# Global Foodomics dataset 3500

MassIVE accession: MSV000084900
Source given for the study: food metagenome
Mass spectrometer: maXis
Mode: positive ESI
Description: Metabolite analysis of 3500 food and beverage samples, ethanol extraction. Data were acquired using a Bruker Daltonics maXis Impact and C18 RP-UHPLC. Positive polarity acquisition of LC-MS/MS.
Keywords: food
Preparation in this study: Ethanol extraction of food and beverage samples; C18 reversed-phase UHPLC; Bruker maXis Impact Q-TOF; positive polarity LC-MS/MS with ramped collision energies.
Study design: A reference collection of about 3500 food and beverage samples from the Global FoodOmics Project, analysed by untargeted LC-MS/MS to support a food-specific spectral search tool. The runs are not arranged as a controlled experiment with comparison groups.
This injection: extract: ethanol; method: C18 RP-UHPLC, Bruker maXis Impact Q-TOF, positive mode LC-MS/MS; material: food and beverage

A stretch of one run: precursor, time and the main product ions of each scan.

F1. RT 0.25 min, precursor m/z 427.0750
strong (>30%): 158.996 170.995 182.996 189.005 201.006 219.017 237.028 243.017 261.028 279.038

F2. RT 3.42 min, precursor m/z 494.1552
strong (>30%): 335.110
medium (5-30%): 145.046 151.073 171.041 185.038 219.018 237.027 257.066 336.111 369.084

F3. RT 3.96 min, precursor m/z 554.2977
strong (>30%): 120.080 181.115 195.111 219.148 279.134 292.164 376.186 389.218
medium (5-30%): 390.221 473.240

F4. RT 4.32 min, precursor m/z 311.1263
strong (>30%): 108.044 156.010 156.076
medium (5-30%): 92.051 154.060 155.068 157.075 218.022 230.078 245.103

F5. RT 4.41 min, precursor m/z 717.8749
strong (>30%): 263.138
medium (5-30%): 70.068 155.081 226.117 264.142 318.145 323.168 462.269 533.305 585.302

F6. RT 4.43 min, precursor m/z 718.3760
strong (>30%): 263.138
medium (5-30%): 70.066 155.085 212.139 252.135 264.142 323.171 533.306 534.310 585.299

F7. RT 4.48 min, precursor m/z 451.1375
strong (>30%): 407.113
medium (5-30%): 187.073 191.067 377.064 408.116
weak (<5%): 147.045 187.038 267.066 271.064 366.065

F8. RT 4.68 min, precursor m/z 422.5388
strong (>30%): 131.001 149.011 167.019 245.045 285.074
medium (5-30%): 151.005 244.043 289.942 393.968

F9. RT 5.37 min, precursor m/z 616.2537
strong (>30%): 140.069
medium (5-30%): 141.073 475.990 477.990 540.005 558.018
weak (<5%): 413.972 455.983

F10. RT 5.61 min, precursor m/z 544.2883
strong (>30%): 140.070 544.290
medium (5-30%): 141.073 154.085
weak (<5%): 500.295

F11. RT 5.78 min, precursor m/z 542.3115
strong (>30%): 154.085
medium (5-30%): 155.090 345.097 542.317
weak (<5%): 346.102

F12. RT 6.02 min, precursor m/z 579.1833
strong (>30%): 368.086 579.183
medium (5-30%): 369.089
weak (<5%): 178.084

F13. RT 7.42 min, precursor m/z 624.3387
strong (>30%): 323.161 622.030
medium (5-30%): 187.036 324.165
weak (<5%): 341.172 540.005

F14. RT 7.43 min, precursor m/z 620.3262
strong (>30%): 323.161
medium (5-30%): 137.132 187.036 324.165 341.171 540.006
weak (<5%): 385.059 477.989 558.016

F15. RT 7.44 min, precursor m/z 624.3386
strong (>30%): 323.161 622.029
medium (5-30%): 187.036 324.165 341.171 540.006
weak (<5%): 477.988 558.017

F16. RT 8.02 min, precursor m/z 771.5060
strong (>30%): 609.452 610.455
medium (5-30%): 591.441 611.459 771.505
weak (<5%): 184.074 517.405 535.415

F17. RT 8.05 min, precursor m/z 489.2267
strong (>30%): 419.147
medium (5-30%): 147.078 175.112 267.097 297.113 298.117 325.142 326.146 337.181 420.154

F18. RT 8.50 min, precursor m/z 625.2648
strong (>30%): 622.029
medium (5-30%): 477.989 538.258 540.007 623.032 625.266
weak (<5%): 475.992 558.017 565.246 566.249

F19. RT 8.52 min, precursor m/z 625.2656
strong (>30%): 622.029
medium (5-30%): 540.005 558.016 623.032
weak (<5%): 393.970 455.989 475.994 477.989

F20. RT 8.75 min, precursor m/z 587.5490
strong (>30%): 587.549
weak (<5%): 506.355

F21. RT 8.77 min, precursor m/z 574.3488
strong (>30%): 438.223 439.215 574.350
medium (5-30%): 440.219

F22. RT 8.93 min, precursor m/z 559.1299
strong (>30%): 559.131
medium (5-30%): 223.062 225.057 300.059 301.059 357.071
weak (<5%): 224.065 227.035 299.061 355.067

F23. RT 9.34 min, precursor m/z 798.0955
strong (>30%): 184.072 196.073
medium (5-30%): 146.982 504.346 603.536 625.516 626.519 749.511 782.565 786.598

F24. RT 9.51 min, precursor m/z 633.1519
strong (>30%): 633.151
medium (5-30%): 223.064 224.061 285.010 287.004 299.064 301.058 355.071 356.069 357.068

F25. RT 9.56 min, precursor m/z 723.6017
strong (>30%): 723.602

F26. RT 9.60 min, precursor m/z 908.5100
strong (>30%): 305.980 908.511
medium (5-30%): 184.074 306.981 307.982 603.531
weak (<5%): 104.106 303.990 604.537

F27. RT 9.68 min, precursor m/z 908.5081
strong (>30%): 305.980 908.508
medium (5-30%): 303.985 306.983 307.978 603.530
weak (<5%): 184.072 906.519

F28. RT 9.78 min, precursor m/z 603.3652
strong (>30%): 467.241 603.366
medium (5-30%): 468.242
weak (<5%): 469.246

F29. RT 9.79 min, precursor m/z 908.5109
strong (>30%): 305.979 908.506
medium (5-30%): 303.984 306.982 603.538
weak (<5%): 305.930 307.984 604.534 906.500

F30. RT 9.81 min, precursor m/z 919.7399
strong (>30%): 919.736
medium (5-30%): 319.228 599.507 601.515 602.515 639.499
weak (<5%): 321.239 600.505 637.474 917.720

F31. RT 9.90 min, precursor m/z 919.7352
strong (>30%): 919.737
medium (5-30%): 319.224 321.243 599.500 601.515 602.524 639.498 917.719
weak (<5%): 600.504 623.505

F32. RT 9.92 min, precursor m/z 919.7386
strong (>30%): 919.737
medium (5-30%): 319.221 599.500 601.519 639.496
weak (<5%): 321.237 600.509 602.521 641.504 917.724

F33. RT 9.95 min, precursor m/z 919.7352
strong (>30%): 919.738
medium (5-30%): 319.225 599.500 601.516 602.522 637.476 639.497 917.718
weak (<5%): 321.241 600.500

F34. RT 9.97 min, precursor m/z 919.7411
strong (>30%): 919.735
medium (5-30%): 319.221 601.515 602.521 637.478 639.507 641.520
weak (<5%): 599.510 916.761 917.724

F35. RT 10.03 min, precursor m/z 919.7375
strong (>30%): 919.737
medium (5-30%): 319.223 599.503 601.521 602.523 637.477 639.494 917.713
weak (<5%): 321.237 623.503

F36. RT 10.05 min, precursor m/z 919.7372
strong (>30%): 919.736
medium (5-30%): 319.222 599.504 601.517 639.495
weak (<5%): 600.506 602.524 637.481 915.755 917.728

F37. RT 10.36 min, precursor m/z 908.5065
strong (>30%): 305.980 908.507
medium (5-30%): 306.981 307.981 603.535 906.520
weak (<5%): 303.987

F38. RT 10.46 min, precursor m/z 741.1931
strong (>30%): 149.045 239.093 281.050 299.060 359.028
medium (5-30%): 167.055 225.041 300.061 341.014 415.036

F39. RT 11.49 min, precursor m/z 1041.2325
strong (>30%): 1041.228
medium (5-30%): 283.268 311.295
weak (<5%): 1039.246

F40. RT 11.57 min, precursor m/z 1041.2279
strong (>30%): 1041.230
medium (5-30%): 311.295
weak (<5%): 283.259 312.296

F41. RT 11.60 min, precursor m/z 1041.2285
strong (>30%): 1041.228
medium (5-30%): 283.262 311.294
weak (<5%): 312.296

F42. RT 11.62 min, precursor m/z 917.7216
strong (>30%): 917.722
medium (5-30%): 317.207 635.464 637.488 915.766
weak (<5%): 318.216 599.501 639.495 914.754 915.964

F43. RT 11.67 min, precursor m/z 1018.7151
strong (>30%): 1018.714
medium (5-30%): 283.267 311.294

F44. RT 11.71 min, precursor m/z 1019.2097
strong (>30%): 1019.219
medium (5-30%): 311.296
weak (<5%): 283.264 1016.719 1017.702

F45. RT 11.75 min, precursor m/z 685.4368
strong (>30%): 685.436
weak (<5%): 685.286

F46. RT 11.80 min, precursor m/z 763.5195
strong (>30%): 101.071 184.073
medium (5-30%): 761.526
weak (<5%): 102.072 760.585 760.858 761.587 763.518

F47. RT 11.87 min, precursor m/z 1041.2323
strong (>30%): 1041.228
medium (5-30%): 283.261 311.298
weak (<5%): 1038.752 1039.246

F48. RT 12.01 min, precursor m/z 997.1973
strong (>30%): 997.203
medium (5-30%): 311.294 323.291 995.008 995.687

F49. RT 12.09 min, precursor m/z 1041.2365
strong (>30%): 1041.229
medium (5-30%): 311.296 312.293
weak (<5%): 283.262

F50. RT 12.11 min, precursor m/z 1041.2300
strong (>30%): 1041.230
medium (5-30%): 311.296
weak (<5%): 283.263 1037.729

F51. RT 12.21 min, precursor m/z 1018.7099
strong (>30%): 1018.716
medium (5-30%): 283.262 311.293

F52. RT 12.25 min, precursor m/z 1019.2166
strong (>30%): 1019.217
medium (5-30%): 311.298
weak (<5%): 283.264

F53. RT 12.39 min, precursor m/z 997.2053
strong (>30%): 997.203
medium (5-30%): 311.293 995.011 995.679
weak (<5%): 994.717 995.218

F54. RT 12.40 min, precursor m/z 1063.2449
strong (>30%): 1063.245
medium (5-30%): 283.260 311.292

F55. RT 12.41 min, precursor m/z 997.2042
strong (>30%): 997.203
medium (5-30%): 311.295 995.006 995.348
weak (<5%): 283.261 994.698 995.207 995.692

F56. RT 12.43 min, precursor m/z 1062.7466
strong (>30%): 1062.740
medium (5-30%): 283.262 311.294

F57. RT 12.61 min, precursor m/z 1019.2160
strong (>30%): 1019.219
medium (5-30%): 283.263 311.295
weak (<5%): 1016.742

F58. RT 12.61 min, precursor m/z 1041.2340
strong (>30%): 1041.229
medium (5-30%): 283.261 311.293
weak (<5%): 1038.742

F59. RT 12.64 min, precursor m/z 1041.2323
strong (>30%): 1041.228
medium (5-30%): 311.291
weak (<5%): 283.264

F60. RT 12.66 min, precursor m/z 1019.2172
strong (>30%): 1019.218
medium (5-30%): 311.295
weak (<5%): 283.261 312.296 1016.012

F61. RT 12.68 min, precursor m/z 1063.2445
strong (>30%): 1063.243
medium (5-30%): 311.294
weak (<5%): 283.263

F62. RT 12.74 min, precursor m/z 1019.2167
strong (>30%): 1019.216
medium (5-30%): 311.292
weak (<5%): 283.263 312.296 1015.709

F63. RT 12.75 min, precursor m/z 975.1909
strong (>30%): 975.195
medium (5-30%): 311.291 323.301 972.684

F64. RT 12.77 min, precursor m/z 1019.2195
strong (>30%): 1019.217
medium (5-30%): 311.295
weak (<5%): 283.260

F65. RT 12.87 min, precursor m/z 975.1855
strong (>30%): 975.193
medium (5-30%): 971.682 972.676

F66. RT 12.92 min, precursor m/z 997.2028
strong (>30%): 997.203
medium (5-30%): 311.296
weak (<5%): 995.006 995.358 995.682

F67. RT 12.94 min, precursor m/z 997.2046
strong (>30%): 997.205
weak (<5%): 311.289 995.008 995.354

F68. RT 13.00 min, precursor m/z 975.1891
strong (>30%): 975.192
medium (5-30%): 311.295 323.293 972.676 973.208 973.677
